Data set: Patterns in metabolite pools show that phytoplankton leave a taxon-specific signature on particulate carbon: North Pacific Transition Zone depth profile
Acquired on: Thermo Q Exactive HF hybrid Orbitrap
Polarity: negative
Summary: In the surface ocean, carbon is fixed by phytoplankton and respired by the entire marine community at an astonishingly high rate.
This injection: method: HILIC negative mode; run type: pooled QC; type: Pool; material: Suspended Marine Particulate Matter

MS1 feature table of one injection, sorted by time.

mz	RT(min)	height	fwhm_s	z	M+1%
61.037	15.26	1.5e5	11	-	-
223.798	15.26	1.3e5	32	-	-
87.044	15.28	3.8e5	180	-	-
96.941	15.31	1.6e5	18	-	-
214.833	15.36	4.0e5	77	-	-
171.067	15.36	1.9e5	7	-	-
60.957	15.37	3.4e5	25	-	-
61.027	15.39	3.5e5	26	-	-
61.010	15.40	1.7e5	10	-	-
105.045	15.42	2.0e5	22	-	-
163.062	15.42	1.2e5	10	-	-
132.867	15.47	1.3e5	18	-	-
60.977	15.48	2.1e5	9	-	-
78.918	15.48	2.0e5	19	-	-
139.006	15.48	1.7e5	111	-	-
86.024	15.48	1.7e5	8	-	-
121.051	15.48	1.2e5	6	-	-
92.024	15.50	2.3e5	27	-	-
221.800	15.50	1.5e5	13	-	-
107.043	15.50	1.3e5	7	-	-
159.067	15.50	1.1e5	19	-	-
346.872	15.51	4.2e5	47	-	-
227.551	15.53	2.1e5	7	-	-
348.870	15.54	3.5e5	27	-	-
205.832	15.54	1.4e5	13	-	-
61.036	15.58	3.6e5	36	-	-
199.170	15.59	7.8e4	10	-	-
61.027	15.61	3.2e5	27	-	-
227.556	15.61	2.4e5	70	-	-
189.078	15.61	1.1e5	12	-	-
91.039	15.61	9.3e4	8	-	-
82.040	15.62	1.2e5	4	-	-
218.905	15.65	2.2e5	34	-	-
249.977	15.65	1.9e5	85	-	-
88.003	15.65	1.3e5	11	-	-
203.834	15.65	1.0e5	12	-	-
98.024	15.67	1.4e5	25	-	-
143.071	15.67	1.2e5	21	-	-
205.832	15.67	1.1e5	17	-	-
60.957	15.68	4.1e5	29	-	-
